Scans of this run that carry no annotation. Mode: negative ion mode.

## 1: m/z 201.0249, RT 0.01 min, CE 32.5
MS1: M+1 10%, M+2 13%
(59.0124,100),
(99.9244,4),
(157.0344,9),
(158.8923,8),
(159.0136,4),
(201.0250,16)

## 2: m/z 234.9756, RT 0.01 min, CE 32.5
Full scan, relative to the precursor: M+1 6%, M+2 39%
(59.0124,100),
(148.9382,2),
(207.9514,4)

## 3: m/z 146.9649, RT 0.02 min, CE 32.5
(61.9869,100)

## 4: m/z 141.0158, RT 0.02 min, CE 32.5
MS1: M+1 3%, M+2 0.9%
(59.0124,100)

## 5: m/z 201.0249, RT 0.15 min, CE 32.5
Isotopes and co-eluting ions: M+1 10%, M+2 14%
(59.0124,100),
(99.9240,4),
(157.0348,9),
(158.8924,5),
(159.0139,4),
(201.0245,14)

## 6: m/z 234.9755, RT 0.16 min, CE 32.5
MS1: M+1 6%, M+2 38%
(59.0124,100),
(131.9709,2),
(148.9375,4),
(175.9611,2),
(207.9515,6)

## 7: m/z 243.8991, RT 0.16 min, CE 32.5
(61.9869,100),
(151.9127,4),
(197.9060,30),
(243.8993,18)

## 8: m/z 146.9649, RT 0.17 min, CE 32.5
(61.9869,100)

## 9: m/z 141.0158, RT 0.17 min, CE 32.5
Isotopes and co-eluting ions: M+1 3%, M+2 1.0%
(59.0124,100)

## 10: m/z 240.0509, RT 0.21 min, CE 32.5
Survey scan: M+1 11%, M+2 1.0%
(110.0233,100),
(128.0340,11)

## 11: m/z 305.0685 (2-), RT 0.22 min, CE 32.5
(74.0232,24),
(78.9576,12),
(86.0234,10),
(96.9680,8),
(99.0549,15),
(106.9270,14),
(128.0341,92),
(129.0375,18),
(143.0450,100),
(146.0446,15),
(150.9088,11),
(158.9588,18),
(160.0065,18),
(160.9382,14),
(169.0607,10),
(179.0449,26),
(184.9840,11),
(210.0877,25),
(237.0910,15),
(253.0461,9),
(254.0781,11),
(272.0892,38)

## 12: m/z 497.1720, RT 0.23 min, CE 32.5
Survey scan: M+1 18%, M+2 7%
(94.9235,2),
(237.0910,100),
(497.1729,4)

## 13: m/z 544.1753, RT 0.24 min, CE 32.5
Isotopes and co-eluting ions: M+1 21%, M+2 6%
(62.9480,14),
(74.9852,14),
(75.9334,14),
(92.1014,22),
(92.9265,100),
(94.9234,31),
(143.0454,20),
(237.0918,62),
(238.0951,17),
(536.5218,20)

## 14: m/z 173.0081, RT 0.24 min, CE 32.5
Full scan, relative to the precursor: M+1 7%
(57.0330,5),
(67.0174,5),
(85.0280,53),
(87.0548,2),
(96.9681,4),
(111.0073,100),
(111.0800,7),
(129.0180,7)

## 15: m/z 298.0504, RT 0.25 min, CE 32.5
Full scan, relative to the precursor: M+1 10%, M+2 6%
(79.9564,3),
(238.0941,100),
(240.0898,14),
(298.0494,12)

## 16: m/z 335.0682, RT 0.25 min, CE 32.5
(79.9559,3),
(81.0569,3),
(92.9266,13),
(94.9236,100),
(96.9206,38),
(116.9708,3),
(118.9680,7),
(154.8803,3),
(178.9076,3),
(236.8649,5),
(237.0911,80),
(253.0861,3),
(310.1246,3)

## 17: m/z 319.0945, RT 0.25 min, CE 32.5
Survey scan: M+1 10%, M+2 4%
(79.9558,3),
(92.9264,4),
(94.9236,30),
(96.9207,12),
(237.0910,100)

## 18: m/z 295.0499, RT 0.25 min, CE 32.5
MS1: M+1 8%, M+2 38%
(79.9556,2),
(94.9236,8),
(237.0910,100),
(295.0500,10)

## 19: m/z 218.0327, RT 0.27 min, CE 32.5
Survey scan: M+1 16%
(59.0124,8),
(88.0389,100),
(90.0270,8),
(91.1007,7),
(92.1019,16),
(95.0029,8),
(131.9216,7),
(146.0811,43)

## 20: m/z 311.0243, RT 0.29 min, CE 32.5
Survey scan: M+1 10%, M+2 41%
(79.9562,3),
(87.0071,2),
(92.9266,8),
(94.9236,15),
(96.9208,2),
(237.0910,100)

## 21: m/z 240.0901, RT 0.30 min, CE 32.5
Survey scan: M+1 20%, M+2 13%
(59.0124,73),
(60.0157,31),
(71.0123,7),
(72.0157,5),
(81.9518,13),
(89.0230,11),
(92.0998,7),
(102.0261,9),
(110.0234,56),
(119.0344,5),
(141.0159,7),
(142.0189,17),
(158.0905,6),
(164.9606,5),
(179.0530,4),
(224.0289,7),
(240.0899,100)

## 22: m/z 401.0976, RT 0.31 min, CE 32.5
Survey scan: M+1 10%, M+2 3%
(94.9237,3),
(237.0910,100),
(319.0941,4)

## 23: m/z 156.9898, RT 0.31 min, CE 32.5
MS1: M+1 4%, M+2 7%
(59.0123,100),
(96.9681,4)

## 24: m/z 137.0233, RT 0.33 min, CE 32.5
(78.9575,30),
(92.0995,2),
(93.0331,100),
(137.0232,35)

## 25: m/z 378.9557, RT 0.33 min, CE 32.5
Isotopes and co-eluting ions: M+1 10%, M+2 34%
(59.0123,10),
(92.0974,2),
(92.1030,3),
(92.9265,4),
(116.9711,100),
(141.0156,9),
(237.0911,5)

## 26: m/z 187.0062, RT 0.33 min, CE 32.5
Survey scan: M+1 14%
(75.0369,2),
(78.9616,3),
(79.9559,33),
(80.9638,8),
(89.0231,6),
(92.0977,5),
(92.1030,6),
(107.0488,100),
(125.0962,3),
(187.0062,68)

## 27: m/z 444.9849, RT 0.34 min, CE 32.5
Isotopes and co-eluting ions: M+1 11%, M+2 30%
(59.0123,8),
(67.9267,2),
(78.9577,5),
(83.0703,2),
(89.8748,3),
(92.0984,4),
(92.1031,3),
(92.9265,8),
(95.9849,2),
(114.9363,2),
(116.9711,100),
(126.9634,3),
(141.0156,12),
(157.0344,3),
(198.9749,4),
(219.1100,2),
(342.3670,3)

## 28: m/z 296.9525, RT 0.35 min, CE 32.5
(57.0236,3),
(59.0123,13),
(69.9699,3),
(78.9577,6),
(88.0201,3),
(92.9265,21),
(94.9235,3),
(116.9712,100),
(141.0161,6),
(179.2142,3),
(201.0767,3),
(237.0910,80),
(239.0871,12)

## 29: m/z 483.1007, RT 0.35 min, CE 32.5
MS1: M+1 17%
(81.9484,3),
(92.0980,5),
(92.1029,5),
(94.9235,5),
(237.0911,100),
(237.1152,6),
(319.0938,5),
(371.6963,3),
(460.8878,4)

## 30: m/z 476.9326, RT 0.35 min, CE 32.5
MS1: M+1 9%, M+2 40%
(59.0123,10),
(92.1010,5),
(92.9266,12),
(94.9233,9),
(116.9711,100),
(135.9134,5),
(141.0157,21),
(237.0908,25)

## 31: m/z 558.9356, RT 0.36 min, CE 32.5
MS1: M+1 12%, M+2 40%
(53.9083,6),
(57.0416,6),
(92.0978,9),
(92.1024,9),
(92.1196,8),
(92.9265,11),
(116.9711,100),
(141.0159,22),
(207.1524,7),
(237.0905,11),
(274.2901,8),
(280.8943,11),
(438.3523,8),
(464.0436,9),
(476.0480,9)

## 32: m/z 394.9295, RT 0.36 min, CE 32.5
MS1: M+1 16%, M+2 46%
(59.0123,7),
(61.9961,6),
(68.0981,6),
(92.1009,8),
(92.9266,14),
(94.9234,9),
(116.9712,100),
(141.0163,11),
(237.0906,10),
(269.0553,7),
(275.7183,7)

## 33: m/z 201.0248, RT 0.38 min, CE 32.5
(59.0124,100),
(78.9575,38),
(118.9682,24),
(157.0347,7),
(158.8922,3),
(159.0138,2),
(201.0249,10)

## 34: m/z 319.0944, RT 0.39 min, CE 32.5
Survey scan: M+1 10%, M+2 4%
(79.9563,2),
(94.9236,3),
(237.0910,100)

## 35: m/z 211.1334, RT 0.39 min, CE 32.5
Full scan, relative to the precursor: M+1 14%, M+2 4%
(54.0826,1),
(59.0123,6),
(78.9576,2),
(79.9562,2),
(92.9266,4),
(94.9236,6),
(111.0869,2),
(129.0542,3),
(129.0905,5),
(151.9170,2),
(211.1333,100)

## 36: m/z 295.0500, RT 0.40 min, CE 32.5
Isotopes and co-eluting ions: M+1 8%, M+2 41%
(79.9562,3),
(92.9264,2),
(94.9236,4),
(237.0910,100),
(295.0490,11)

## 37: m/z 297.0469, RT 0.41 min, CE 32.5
(59.0123,9),
(78.9575,9),
(79.9556,5),
(92.9265,11),
(116.9712,59),
(214.1924,5),
(237.0912,100),
(237.1150,5),
(239.0889,12),
(249.8664,4),
(278.9899,5),
(297.0468,12)

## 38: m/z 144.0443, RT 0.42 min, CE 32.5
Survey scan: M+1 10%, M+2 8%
(58.0284,1),
(59.0122,1),
(61.9868,10),
(62.0201,1),
(116.0488,1),
(128.8699,1),
(144.0443,100)

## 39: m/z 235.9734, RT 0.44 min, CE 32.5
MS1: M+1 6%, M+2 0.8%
(59.0123,100),
(139.0761,3),
(145.0041,2),
(154.0107,2),
(191.9830,7)

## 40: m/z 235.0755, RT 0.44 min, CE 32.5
(58.9386,2),
(59.0124,100),
(79.9560,11),
(80.9808,3),
(92.9265,23),
(94.9236,8),
(135.0217,3),
(179.0351,3),
(190.0411,21),
(205.0646,13),
(207.9519,7),
(235.0756,42)

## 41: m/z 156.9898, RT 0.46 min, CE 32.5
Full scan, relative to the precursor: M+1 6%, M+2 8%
(59.0124,100),
(78.9577,3),
(96.9681,8)

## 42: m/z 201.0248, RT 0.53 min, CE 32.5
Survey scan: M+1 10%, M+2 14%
(59.0124,100),
(78.9575,6),
(157.0343,9),
(158.8921,4),
(159.0138,3),
(201.0247,17)

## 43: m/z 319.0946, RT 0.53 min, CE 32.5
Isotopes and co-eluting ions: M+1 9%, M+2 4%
(92.1025,3),
(102.9426,3),
(157.8107,3),
(161.1081,3),
(237.0909,100)

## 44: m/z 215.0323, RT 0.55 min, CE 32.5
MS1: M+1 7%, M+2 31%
(78.9575,56),
(89.0225,46),
(92.1011,82),
(116.9490,54),
(116.9709,51),
(147.0466,100)

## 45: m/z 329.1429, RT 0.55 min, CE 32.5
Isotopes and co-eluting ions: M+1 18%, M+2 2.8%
(73.0283,7),
(79.9560,36),
(107.0171,7),
(165.0818,7),
(249.8029,7),
(283.1273,9),
(329.1427,100)

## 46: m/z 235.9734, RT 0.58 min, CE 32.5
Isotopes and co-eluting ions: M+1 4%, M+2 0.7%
(59.0124,100),
(191.9835,7),
(208.9502,5)

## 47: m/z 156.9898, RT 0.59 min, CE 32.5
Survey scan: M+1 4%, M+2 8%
(59.0124,100),
(96.9683,4),
(113.9250,2)

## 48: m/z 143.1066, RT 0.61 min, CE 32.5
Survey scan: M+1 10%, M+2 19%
(57.0158,2),
(57.0331,5),
(57.9919,2),
(59.0124,25),
(60.0156,3),
(61.0166,20),
(71.0124,4),
(71.0486,5),
(83.0233,2),
(83.0488,3),
(85.0028,41),
(85.0279,3),
(97.0646,3),
(99.0799,8),
(99.9241,2),
(115.9192,8),
(125.0597,5),
(143.1065,100)

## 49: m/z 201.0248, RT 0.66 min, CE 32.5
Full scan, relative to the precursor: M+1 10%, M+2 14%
(59.0124,100),
(157.0344,7),
(158.8923,3),
(159.0138,3),
(201.0248,15)

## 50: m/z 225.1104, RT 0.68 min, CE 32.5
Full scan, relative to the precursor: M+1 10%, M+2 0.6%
(59.0124,21),
(143.1065,100),
(225.1107,2)

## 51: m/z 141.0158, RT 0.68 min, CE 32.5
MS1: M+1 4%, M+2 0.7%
(59.0123,100)

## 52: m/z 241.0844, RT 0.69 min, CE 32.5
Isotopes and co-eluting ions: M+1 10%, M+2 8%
(59.0123,20),
(143.1065,100),
(158.0736,2),
(225.0239,4)

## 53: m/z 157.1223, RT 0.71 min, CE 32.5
(59.0123,100),
(96.9681,3),
(113.0955,3),
(113.9248,2),
(114.9324,2),
(139.0751,3),
(157.1223,43)

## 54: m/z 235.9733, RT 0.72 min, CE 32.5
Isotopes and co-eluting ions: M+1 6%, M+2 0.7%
(59.0123,100),
(191.9821,6),
(208.9495,3)

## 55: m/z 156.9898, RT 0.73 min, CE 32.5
(59.0124,100),
(96.9681,3),
(113.9248,3),
(114.9326,2)

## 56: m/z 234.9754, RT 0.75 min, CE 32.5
(59.0123,100),
(131.9716,2),
(148.9381,4),
(205.0647,2),
(207.9518,7)

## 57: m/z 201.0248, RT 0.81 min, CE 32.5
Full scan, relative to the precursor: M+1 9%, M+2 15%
(59.0123,100),
(157.0345,10),
(158.8925,3),
(159.0137,4),
(201.0247,17)

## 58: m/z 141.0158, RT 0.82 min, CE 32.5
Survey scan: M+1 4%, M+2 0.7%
(59.0123,100)

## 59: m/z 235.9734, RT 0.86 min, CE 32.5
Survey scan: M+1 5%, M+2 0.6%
(59.0123,100),
(191.9834,6),
(208.9496,4)

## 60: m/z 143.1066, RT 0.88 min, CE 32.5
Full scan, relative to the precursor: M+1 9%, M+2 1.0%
(59.0123,2),
(61.0165,1),
(85.0028,6),
(99.0800,1),
(115.9193,1),
(143.1065,100)

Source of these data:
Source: Homo sapiens
MS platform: Thermo Q Exactive Orbitrap
Run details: material: cultured CD34+-derived reticulocytes; method: lipidomics, negative mode; extract: MeOH:MeCN:H2O (5:3:2)
Project: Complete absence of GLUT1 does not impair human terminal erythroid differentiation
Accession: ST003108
